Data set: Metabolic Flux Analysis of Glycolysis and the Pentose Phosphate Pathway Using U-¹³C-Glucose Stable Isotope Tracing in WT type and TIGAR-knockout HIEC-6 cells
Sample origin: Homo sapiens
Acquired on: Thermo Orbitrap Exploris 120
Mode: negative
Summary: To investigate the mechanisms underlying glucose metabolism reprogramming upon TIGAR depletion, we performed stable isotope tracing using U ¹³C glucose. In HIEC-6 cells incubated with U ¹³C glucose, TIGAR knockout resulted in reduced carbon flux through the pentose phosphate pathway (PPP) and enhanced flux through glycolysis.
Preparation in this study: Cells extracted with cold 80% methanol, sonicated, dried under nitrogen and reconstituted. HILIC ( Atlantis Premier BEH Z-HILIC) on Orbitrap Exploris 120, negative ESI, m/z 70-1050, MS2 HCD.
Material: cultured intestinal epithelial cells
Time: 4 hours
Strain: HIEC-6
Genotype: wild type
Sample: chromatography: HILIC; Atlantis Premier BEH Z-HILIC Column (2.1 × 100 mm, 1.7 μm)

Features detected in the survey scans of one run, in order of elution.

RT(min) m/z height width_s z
5.69 300.9093 2.0e5 5 -
5.69 510.8591 3.4e5 4 -
5.69 634.7453 2.3e5 3 -
5.69 782.8080 2.2e5 4 -
5.69 259.8507 2.2e5 3 -
5.69 654.7633 2.0e5 6 -
5.70 196.8892 8.4e5 4 -
5.70 180.8886 3.4e5 9 -
5.70 274.8668 2.4e5 5 -
5.70 652.7558 2.4e5 3 -
5.70 804.7898 2.0e5 4 -
5.70 279.9491 2.0e5 4 -
5.70 554.7792 1.9e5 5 -
5.70 233.8535 1.7e5 4 -
5.70 448.8155 5.7e5 7 -
5.70 260.9391 5.4e5 5 -
5.70 188.9533 3.0e5 2 -
5.70 330.8325 2.2e5 2 -
5.70 606.8141 2.0e5 2 -
5.70 89.0244 1.9e5 4 -
5.70 238.8997 1.6e5 2 -
5.70 237.9023 1.6e5 4 -
5.71 434.8642 9.2e5 9 -
5.71 196.8837 2.3e5 7 -
5.71 176.8899 1.3e6 6 -
5.71 254.9133 7.7e5 3 -
5.71 180.8827 6.8e5 4 -
5.71 176.9319 4.7e5 1 -
5.71 277.8614 4.1e5 6 -
5.71 374.9109 3.5e5 6 -
5.71 259.8585 2.6e5 7 -
5.71 296.8695 1.9e5 2 -
5.72 174.9470 6.5e5 6 -
5.72 350.8385 4.6e5 7 -
5.72 234.0287 3.1e5 2 -
5.72 826.7718 1.5e5 1 -
5.72 513.8218 1.4e5 2 -
5.72 336.8768 1.4e5 2 -
5.72 336.8875 9.7e5 9 -
5.72 585.0771 1.7e5 2 -
5.73 152.9864 4.1e5 2 -
5.73 117.9286 1.9e5 2 -
5.73 535.0373 6.7e5 2 1
5.73 180.8999 3.8e5 6 -
5.73 402.9949 2.9e5 2 -
5.73 169.9852 1.9e5 6 -
5.73 79.9633 1.7e5 2 -
5.73 416.7944 1.5e5 5 -
5.74 540.0541 1.9e5 2 -
5.74 532.8410 5.9e5 9 -
5.74 622.1700 1.5e5 2 -
5.74 470.7974 2.6e5 5 -
5.74 322.0446 2.0e5 2 -
5.74 214.9060 1.9e5 7 -
5.74 391.0752 1.9e5 2 -
5.75 613.1400 8.8e5 2 1
5.75 388.0650 4.0e5 2 -
5.75 554.8230 3.7e5 10 -
5.75 265.1479 3.3e5 6 -
5.75 652.8000 2.5e5 4 -
5.75 290.0882 2.0e5 2 -
5.75 178.8895 1.6e5 1 -
5.75 236.0443 4.9e5 2 -
5.75 468.8020 4.6e5 9 -
5.75 616.1499 4.2e5 2 1
5.75 568.7742 2.2e5 3 -
5.76 217.8539 8.7e5 2 -
5.76 566.7789 4.2e5 6 -
5.76 338.9888 2.9e5 12 -
5.76 664.7558 2.4e5 9 -
5.76 220.9312 2.0e5 5 -
5.76 641.0906 2.0e5 4 -
5.76 342.9932 2.0e5 3 -
5.76 99.9256 1.9e5 2 -
5.76 687.7356 2.5e5 5 -
5.77 784.7144 1.6e5 5 -
5.77 141.0170 8.8e5 7 -
5.77 236.9713 8.8e5 3 -
5.77 469.7998 7.6e5 8 -
5.77 134.0473 1.8e5 7 -
5.77 296.8087 1.8e5 2 -
5.77 170.9161 1.5e5 7 -
5.77 202.9690 1.4e5 4 -
5.78 354.8386 4.3e5 5 -
5.78 588.7609 2.4e5 7 -
5.78 341.9989 1.4e5 7 -
5.78 686.7377 1.4e5 2 -
5.78 158.9391 5.2e5 2 -
5.78 336.8281 3.4e5 4 -
5.78 456.8463 3.1e5 9 -
5.78 378.8750 1.6e5 5 -
5.78 400.9793 1.6e5 2 -
5.78 402.9950 1.5e6 2 1
5.78 247.0321 2.9e5 2 -
5.78 568.0585 1.6e5 2 -
5.79 576.0848 1.3e6 2 1
5.79 569.0520 1.2e6 2 -
5.79 570.0651 1.1e6 2 -
5.79 567.0367 4.1e5 2 -
5.79 280.8081 3.3e5 4 -
5.79 563.0324 2.2e5 2 -
5.79 823.9397 2.0e5 2 -
5.79 323.0287 2.0e5 1 -
5.79 789.0038 1.4e5 2 -
5.79 691.0269 8.1e5 2 1
5.79 593.0500 4.7e5 2 -
5.79 262.8146 2.7e5 5 -
5.79 299.8188 2.6e5 4 -
5.79 196.8850 1.9e5 4 -
5.79 670.9934 1.7e5 2 -
5.79 822.9411 1.5e5 2 -
5.80 168.9813 7.2e5 2 -
5.80 276.8152 6.8e5 5 -
5.80 713.0087 1.8e5 2 -
5.80 370.8250 1.4e5 4 -
5.81 130.0874 2.5e5 23 -
5.81 755.0747 1.7e5 2 -
5.81 426.0222 1.3e6 4 1
5.81 210.0286 9.8e5 1 1
5.81 195.9922 8.0e5 5 1
5.81 196.9012 4.0e5 5 -
5.81 179.8920 2.0e5 4 -
5.82 214.8594 1.5e6 3 -
5.82 271.9261 8.5e5 4 1
5.82 329.9874 3.6e5 2 -
5.82 363.9251 1.9e5 2 -
5.82 362.9522 1.8e5 2 -
5.82 582.8587 1.6e5 2 -
5.82 444.9342 1.5e5 5 -
5.82 292.8314 1.4e5 3 -
5.82 80.9652 1.4e5 4 -
5.82 265.0426 9.6e5 2 -
5.82 191.9838 5.3e5 5 -
5.82 117.9287 5.0e5 4 -
5.82 308.0055 3.7e5 2 -
5.82 421.0644 3.4e5 2 -
5.82 192.0180 3.0e5 2 -
5.82 120.9809 2.1e5 2 -
5.82 99.9257 2.0e5 4 -
5.82 232.0105 1.9e5 2 -
5.82 639.0003 1.8e5 2 -
5.82 358.9477 1.5e5 2 -
5.82 363.9646 1.4e5 2 -
5.83 210.0078 1.6e6 2 1
5.83 158.9391 6.8e5 9 -
5.83 199.8510 6.0e5 3 -
5.83 191.0197 4.7e5 7 -
5.83 427.9643 3.7e5 2 -
5.83 166.0180 3.2e5 2 -
5.83 547.9231 2.8e5 3 -
5.83 309.9539 2.0e5 2 -
5.83 541.0233 1.9e5 2 -
5.83 302.9400 1.8e5 5 -
5.83 431.0389 1.8e5 3 -
5.83 519.0414 1.5e5 2 -
5.83 265.9483 1.5e5 2 -
5.83 525.9413 1.7e5 2 -
5.83 168.9894 3.4e5 17 -
5.84 99.9257 2.6e5 1 -
5.84 140.0119 1.1e6 1 -
5.84 134.0472 2.2e5 15 -
5.85 274.8723 1.4e6 8 -
5.85 342.9537 6.2e5 2 -
5.85 135.8948 5.0e5 5 -
5.85 193.0265 2.8e5 6 -
5.85 176.8952 2.6e5 1 -
5.85 275.8722 2.3e5 8 1
5.85 243.0284 2.0e5 2 -
5.85 259.9706 1.6e5 3 -
5.85 117.9287 6.7e5 3 -
5.85 278.9919 1.5e5 2 -
5.86 336.8782 1.7e5 5 -
5.86 445.0531 1.5e6 2 1
5.86 256.8617 3.8e5 7 -
5.86 112.0517 1.5e5 16 -
5.87 191.9838 5.4e5 1 -
5.87 565.0118 1.5e5 2 -
5.87 467.0912 4.0e5 2 1
5.87 366.9907 1.9e5 8 -
5.87 258.0201 1.6e5 2 -
5.88 296.8291 4.4e5 13 -
5.88 256.0133 1.8e5 2 -
5.88 352.8496 1.6e5 4 1
5.88 130.0226 2.3e5 1 -
5.88 318.8676 1.5e5 9 -
5.88 316.7791 5.0e5 10 -
5.88 165.0193 4.0e5 2 -
5.89 154.9656 5.7e5 3 -
5.89 121.0295 3.2e5 2 -
5.89 292.8367 6.2e5 11 -
5.89 111.0088 3.0e5 7 -
5.90 117.9287 7.7e5 1 -
5.90 129.0194 7.2e5 2 -
5.90 130.0227 5.9e5 1 -
5.90 173.0091 3.5e5 2 1
5.90 87.0362 2.1e5 2 -
5.90 131.0261 2.1e5 2 -
5.90 132.0294 2.0e5 2 -
5.90 88.0395 1.7e5 2 -
5.90 85.0295 7.6e5 2 -
5.90 86.0328 6.2e5 2 -
5.90 265.0426 3.1e5 2 -
5.90 175.0159 2.9e5 3 -
5.91 112.0122 1.9e5 3 -
5.91 395.9817 1.9e5 3 -
5.91 296.0565 2.8e5 2 -
5.92 317.7792 2.0e5 11 -
5.92 117.9287 9.6e5 2 -
5.92 276.8205 7.2e5 12 -
5.92 129.0194 4.1e5 1 -
5.92 195.9058 1.5e6 4 -
5.92 178.8843 1.2e6 2 -
5.93 236.9768 3.7e5 51 -
5.93 372.8085 1.8e5 9 -
5.94 158.9391 6.8e5 2 -
5.94 132.9002 3.4e5 7 -
5.94 138.9707 3.0e5 2 -
5.94 219.8523 1.4e5 13 -
5.94 94.9808 1.4e5 3 -
5.95 137.8919 2.8e5 7 -
5.96 178.8843 5.6e5 3 -
5.96 118.9269 2.9e5 9 -
5.96 192.9114 8.2e5 4 -
5.96 176.8953 7.2e5 4 -
5.96 270.8888 1.6e5 13 -
5.97 197.8950 4.7e5 3 -
5.97 271.9261 3.4e5 2 1
5.97 289.0331 2.0e5 2 -
5.97 168.9206 1.7e5 6 -
5.98 135.8950 8.3e5 2 -
5.98 117.9288 1.1e6 2 -
5.98 440.1324 2.1e5 3 1
5.99 189.0517 2.4e5 2 -
5.99 274.8800 1.9e5 14 -
5.99 402.9949 1.7e5 4 -
5.99 194.9011 2.0e5 2 -
6.00 177.9031 2.5e5 5 -
6.00 238.9688 2.1e5 32 -
6.01 350.8605 2.2e5 9 1
6.02 114.9341 6.4e5 8 -
6.02 212.9105 2.4e5 8 -
6.02 177.8952 1.4e5 7 -
6.02 236.9713 1.2e6 20 -
6.02 177.9031 3.2e5 2 -
6.02 194.9010 1.7e5 1 -
6.02 141.0169 1.0e6 19 -
6.03 273.8831 5.8e5 14 -
6.04 133.0143 2.9e5 6 -
6.04 114.9493 1.6e5 5 -
6.04 317.0578 1.5e5 2 -
6.05 192.9114 1.3e6 8 -
6.05 158.9391 1.0e6 7 -
6.05 242.0799 2.8e5 6 -
6.05 98.9491 2.2e5 14 -
6.06 135.8950 7.7e5 1 -
6.06 191.9839 6.5e5 16 -
6.06 132.9002 4.4e5 8 -
6.06 196.9100 3.3e5 10 -
6.06 536.0689 3.4e5 2 1
6.06 541.0856 1.7e5 2 -
6.06 168.0431 1.3e6 4 1
6.06 135.8948 8.8e5 2 -
6.06 177.9031 3.8e5 5 -
6.06 196.9044 3.5e5 8 -
6.07 114.9341 7.7e5 4 -
6.07 196.9027 5.9e5 11 -
6.07 190.9860 2.5e5 21 -
6.07 82.9541 1.4e5 19 -
6.07 218.9583 2.1e5 30 -
6.08 176.8953 1.2e6 2 -
6.08 236.9528 7.3e5 8 -
6.08 118.9269 4.4e5 13 -
6.09 240.8708 1.6e5 6 -
6.09 177.8953 1.8e5 6 -
6.10 265.0426 5.6e5 3 -
6.10 132.9002 3.9e5 2 -
6.10 194.9008 1.9e5 5 -
6.11 96.9601 1.2e6 1 -
6.11 176.8953 1.1e6 2 -
6.11 304.9791 3.8e5 10 -
6.11 114.9341 7.0e5 2 -
6.11 314.9302 1.4e5 13 -
6.12 135.8948 1.1e6 3 -
6.12 199.8510 1.4e6 2 -
6.12 274.8722 6.4e5 3 -
6.12 256.8616 1.9e5 3 -
6.12 364.9677 1.7e5 2 -
6.13 516.1067 1.1e6 3 1
6.13 197.8854 8.1e5 1 1
6.13 572.0266 1.7e5 2 1
6.14 218.8519 1.6e6 4 1
6.14 135.8948 1.3e6 6 -
6.14 197.8855 1.2e6 1 1
6.14 260.8395 1.1e6 1 -
6.14 278.8096 1.0e6 2 1
6.14 158.9391 1.0e6 7 -
6.14 98.9559 7.7e5 2 -
6.14 261.8348 6.9e5 1 -
6.14 178.8842 6.8e5 2 -
6.14 194.8910 6.3e5 2 -
6.14 234.8199 6.2e5 2 -
6.14 99.9257 5.0e5 17 -
6.14 180.8827 4.9e5 1 -
6.14 197.8950 4.7e5 3 1
6.14 198.8811 4.4e5 2 -
6.14 218.9422 4.4e5 22 -
6.14 137.8918 4.3e5 5 1
6.14 218.8580 4.1e5 5 -
6.14 215.8595 3.9e5 4 -
6.14 257.8450 3.9e5 1 -
6.14 178.8441 3.6e5 4 -
6.14 213.8988 3.4e5 2 -
6.14 318.8675 3.3e5 2 1
6.14 180.8421 3.2e5 4 -
6.14 198.8838 3.1e5 2 -
6.14 174.9374 2.9e5 2 -
6.14 297.8289 2.2e5 3 -
6.14 336.8781 2.2e5 3 1
6.14 177.8881 2.1e5 1 -
6.14 181.8784 1.7e5 1 -
6.14 97.9595 1.7e5 2 -
6.14 614.0739 1.6e5 2 -
6.14 272.8291 1.6e5 2 -
6.14 138.8901 1.6e5 7 -
6.14 292.8367 1.5e6 3 1
6.14 132.9002 6.0e5 7 -
6.14 374.7974 3.6e5 2 1
6.14 356.7869 2.9e5 2 1
6.14 404.9042 2.5e5 2 1
6.14 212.9009 2.3e5 2 -
6.14 274.8261 2.2e5 2 -
6.14 376.7458 2.1e5 2 -
6.14 235.8200 1.6e5 2 -
6.15 314.7846 5.3e5 2 1
6.15 236.8168 1.8e5 3 -
6.15 197.8565 1.6e5 4 -
6.15 168.9111 1.6e5 2 -
6.15 199.8510 1.4e6 2 -
6.15 200.8512 3.9e5 4 -
6.15 372.8084 3.9e5 3 -
6.15 354.7978 2.4e5 3 -
6.15 200.8588 1.7e5 4 -
6.15 373.8084 1.6e5 3 -
6.16 168.9893 3.9e5 13 -
6.16 594.0951 3.4e5 2 1
6.16 588.0750 2.1e5 2 -
6.17 117.9287 1.6e6 6 -
6.17 194.9105 1.6e5 7 -
6.17 141.0169 1.0e6 5 -
6.18 192.9114 1.1e6 9 -
6.18 196.9044 3.0e5 30 -
6.18 194.9004 1.5e5 5 -
6.19 137.8918 3.8e5 4 -
6.19 177.8952 1.4e5 5 -
6.20 98.9490 2.2e5 18 -
6.21 78.9590 1.1e6 2 -
6.21 177.9031 3.5e5 14 -
6.21 180.8421 1.8e5 5 -
6.22 259.0224 1.8e5 2 -
6.24 132.9002 4.5e5 6 -
6.24 99.9257 3.7e5 4 -
6.24 275.0885 3.0e5 2 1
6.25 135.8950 7.9e5 2 -
6.25 485.1988 3.6e5 8 -
6.25 117.9287 1.2e6 4 -
6.26 283.4578 1.5e5 4 -
6.27 583.8902 3.0e5 6 2
6.27 573.8972 2.6e5 3 -
6.27 281.4475 2.5e5 4 -
6.27 193.0264 2.1e5 4 1
6.27 314.7846 2.0e5 9 -
6.27 483.9362 1.9e5 5 -
6.27 644.9092 1.7e5 5 1
6.27 662.8317 1.6e5 5 -
6.27 598.8827 1.5e5 6 -
6.27 482.9394 7.8e5 5 -
6.27 584.8880 7.6e5 6 1
6.27 197.8949 6.2e5 2 1
6.27 567.9230 5.8e5 5 -
6.27 621.9293 4.6e5 4 -
6.27 660.8832 4.4e5 5 1
6.27 622.9271 3.2e5 5 1
6.27 563.4064 2.3e5 4 -
6.27 659.8854 2.1e5 5 -
6.27 120.0316 2.0e5 25 -
6.27 609.9609 1.9e5 4 1
6.27 643.9115 1.8e5 5 -
6.27 73.0295 1.7e5 24 -
6.27 203.0230 1.7e5 5 -
6.27 681.8671 1.4e5 6 -
6.28 587.9790 1.4e6 4 1
6.28 316.7790 1.2e6 9 1
6.28 280.9492 1.1e6 4 -
6.28 426.0221 1.0e6 4 1
6.28 158.9391 1.0e6 2 -
6.28 178.8843 8.0e5 4 -
6.28 481.9419 6.3e5 4 -
6.28 427.8514 5.3e5 5 -
6.28 682.8651 3.4e5 7 -
6.28 566.9254 3.2e5 5 -
